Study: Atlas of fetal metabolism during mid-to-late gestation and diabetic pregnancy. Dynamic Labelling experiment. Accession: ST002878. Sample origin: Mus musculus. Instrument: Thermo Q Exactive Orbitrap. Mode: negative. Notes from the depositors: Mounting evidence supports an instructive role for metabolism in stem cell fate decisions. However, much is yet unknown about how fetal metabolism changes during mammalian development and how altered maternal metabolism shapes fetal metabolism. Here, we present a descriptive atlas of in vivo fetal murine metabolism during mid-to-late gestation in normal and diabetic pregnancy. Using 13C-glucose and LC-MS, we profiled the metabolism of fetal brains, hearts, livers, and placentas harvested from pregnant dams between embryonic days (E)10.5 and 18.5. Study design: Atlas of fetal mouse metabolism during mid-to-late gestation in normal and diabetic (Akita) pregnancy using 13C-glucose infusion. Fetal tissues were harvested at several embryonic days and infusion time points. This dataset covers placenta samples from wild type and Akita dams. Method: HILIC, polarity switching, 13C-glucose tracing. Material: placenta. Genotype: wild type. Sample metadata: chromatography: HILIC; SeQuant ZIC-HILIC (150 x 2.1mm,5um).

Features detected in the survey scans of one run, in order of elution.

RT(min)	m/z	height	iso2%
1.82	167.1060	5.4e4	-
1.82	151.0746	4.1e4	-
1.82	125.0955	3.4e4	-
1.87	616.4680	1.6e5	-
1.87	151.0384	1.0e5	-
1.87	142.0856	5.6e4	-
1.87	169.0852	4.5e4	-
1.92	365.2311	1.0e5	-
1.92	183.1010	9.6e4	-
1.92	155.0696	9.2e4	-
1.92	184.1326	8.5e4	-
1.92	165.0177	7.6e4	-
1.92	199.0962	5.1e4	-
1.92	153.0904	3.6e4	-
1.97	378.2396	2.0e5	-
1.97	157.0854	1.3e5	-
1.97	149.0591	1.2e5	-
1.97	170.0806	9.5e4	-
1.97	381.2021	9.1e4	-
1.97	99.0435	6.1e4	-
1.97	221.1531	4.6e4	-
2.02	136.0387	2.1e5	-
2.02	187.0834	1.5e5	-
2.02	347.2210	1.2e5	-
2.02	156.0650	1.0e5	-
2.02	107.0486	1.0e5	-
2.02	74.0232	9.2e4	-
2.02	201.1118	8.9e4	-
2.02	173.0804	8.6e4	-
2.02	152.0700	8.0e4	-
2.02	120.0438	4.6e4	-
2.02	187.0960	4.4e4	-
2.02	215.0909	3.5e4	-
2.02	213.0758	3.4e4	-
2.02	99.0071	3.0e4	-
2.08	176.0371	1.9e5	-
2.08	181.1330	1.8e5	-
2.08	93.0329	1.5e5	-
2.08	451.0877	1.3e5	-
2.08	469.0981	1.3e5	-
2.08	144.0649	1.0e5	-
2.08	188.0338	6.4e4	-
2.08	209.0892	5.7e4	-
2.08	243.1337	5.6e4	-
2.08	149.0261	5.6e4	-
2.08	251.1025	3.9e4	-
2.08	232.1177	3.5e4	-
2.08	159.0647	3.0e4	-
2.08	147.0645	2.9e4	-
2.08	189.0758	2.8e4	-
2.08	166.0587	2.7e4	-
2.13	277.9233	2.1e5	-
2.13	312.9128	1.3e5	-
2.13	268.9231	1.2e5	-
2.13	116.9269	1.1e5	-
2.13	312.0097	9.1e4	-
2.13	589.9086	4.5e4	-
2.13	629.9008	3.7e4	-
2.13	94.9914	3.1e4	-
2.13	695.8724	2.8e4	-
2.13	253.1289	2.8e4	-
2.13	173.0915	2.5e4	-
2.13	96.0075	2.4e4	-
2.13	522.8033	1.4e4	-
2.19	172.9563	1.2e5	-
2.19	144.0438	9.0e4	-
2.19	240.0838	8.7e4	-
2.19	154.9457	8.2e4	-
2.19	417.9734	7.9e4	-
2.19	377.9810	7.8e4	-
2.19	483.9446	5.2e4	-
2.19	146.0806	5.0e4	-
2.19	262.0661	3.5e4	-
2.19	166.0454	3.1e4	-
2.19	325.1059	3.1e4	-
2.19	241.0716	2.7e4	-
2.19	118.0493	2.5e4	-
2.19	220.1454	2.3e4	-
2.19	166.0469	2.2e4	-
2.19	368.0296	1.3e4	-
2.19	188.0701	1.2e4	-
2.19	242.1022	1.2e4	-
2.19	119.0333	1.2e4	-
2.19	166.0623	1.2e4	-
2.24	523.9368	3.7e4	-
2.24	112.0500	1.9e4	-
2.24	116.0700	1.6e4	-
2.24	192.0320	1.5e4	-
2.24	197.0214	1.4e4	-
2.24	125.0228	1.2e4	-
2.24	184.1076	1.2e4	-
2.30	194.0113	1.9e5	-
2.30	91.0205	1.8e5	-
2.30	252.0865	5.8e4	-
2.30	118.0394	3.2e4	-
2.30	74.9892	2.8e4	-
2.30	434.8530	1.4e4	-
2.30	337.2004	1.3e4	-
2.30	94.9820	9.6e3	-
2.36	177.0211	5.8e4	-
2.36	203.0182	3.0e4	-
2.36	255.0965	1.6e4	-
2.36	222.0757	1.5e4	-
2.36	158.0442	1.5e4	-
2.36	210.0427	1.3e4	-
2.42	202.0494	1.3e5	-
2.42	196.0636	2.1e4	-
2.42	296.0806	1.8e4	-
2.42	332.0574	1.6e4	-
2.42	134.8633	1.2e4	-
2.42	94.9759	1.1e4	-
2.42	221.0804	1.0e4	-
2.42	124.0388	1.0e4	-
2.42	162.0293	9.7e3	-
2.47	124.9897	1.0e5	-
2.47	123.9004	3.8e4	-
2.47	127.0496	3.2e4	-
2.47	96.9585	2.8e4	-
2.47	132.8663	1.9e4	-
2.47	125.8987	1.4e4	-
2.47	272.9207	1.2e4	-
2.47	169.0159	1.1e4	-
2.47	146.9857	9.6e3	-
2.53	241.0816	3.9e4	-
2.53	392.8527	3.4e4	-
2.53	277.0584	2.8e4	-
2.53	198.0393	2.1e4	-
2.53	369.9678	1.3e4	-
2.59	286.8892	6.0e4	-
2.59	180.9246	4.9e4	-
2.59	248.8938	3.2e4	-
2.59	224.0115	2.2e4	-
2.59	458.8243	2.1e4	-
2.59	182.9218	1.8e4	-
2.59	205.0339	1.8e4	-
2.59	83.9607	1.4e4	-
2.59	94.9236	1.3e4	-
2.59	331.2658	1.1e4	-
2.59	498.8163	1.1e4	-
2.59	279.0554	9.7e3	-
2.59	154.0609	8.2e3	-
2.64	246.8966	8.8e4	-
2.64	352.8603	4.8e4	-
2.64	164.9847	4.1e4	-
2.64	295.8892	1.7e4	-
2.64	261.0426	1.5e4	-
2.64	189.9251	1.3e4	-
2.64	94.9822	1.1e4	-
2.64	394.8495	1.1e4	-
2.64	134.0066	8.7e3	-
2.64	150.0544	8.4e3	-
2.70	226.0471	3.3e4	-
2.70	158.0595	2.2e4	-
2.70	189.9696	1.9e4	-
2.70	288.8863	1.9e4	-
2.70	153.9927	1.8e4	-
2.70	417.1778	1.5e4	-
2.70	186.0394	9.8e3	-
2.76	246.0559	4.5e4	-
2.76	92.9265	1.8e4	-
2.76	354.8574	1.6e4	-
2.76	118.9501	1.5e4	-
2.76	136.9897	1.3e4	-
2.76	74.9604	1.3e4	-
2.76	114.9565	1.1e4	-
2.76	475.9317	9.1e3	-
2.81	151.0497	1.4e5	-
2.81	136.0057	1.5e4	-
2.81	329.9756	1.5e4	-
2.81	335.8820	1.2e4	-
2.81	208.9330	8.7e3	-
2.81	262.8706	8.4e3	-
2.87	179.0334	4.5e4	-
2.87	107.0486	4.0e4	-
2.87	154.9969	3.6e4	-
2.87	208.0270	2.7e4	-
2.93	132.0108	1.9e5	-
2.93	113.0340	8.2e4	-
2.93	180.0320	5.2e4	-
2.93	111.0548	2.8e4	-
2.93	144.0286	1.8e4	-
2.93	168.9976	1.7e4	-
2.93	141.9221	1.7e4	-
2.93	261.0536	1.4e4	-
2.93	195.0317	1.2e4	-
2.93	139.9739	9.0e3	-
2.98	155.0446	1.9e5	-
2.98	129.0176	8.8e4	-
2.98	211.0144	4.1e4	-
2.98	163.0699	3.9e4	-
2.98	143.0446	3.7e4	-
2.98	284.0874	2.2e4	-
2.98	215.0659	1.5e4	-
2.98	150.0213	1.4e4	-
2.98	368.0296	1.3e4	-
2.98	138.0656	1.1e4	-
3.04	227.0657	7.6e4	-
3.04	263.0427	4.4e4	-
3.04	255.0873	4.4e4	-
3.04	133.0488	4.4e4	-
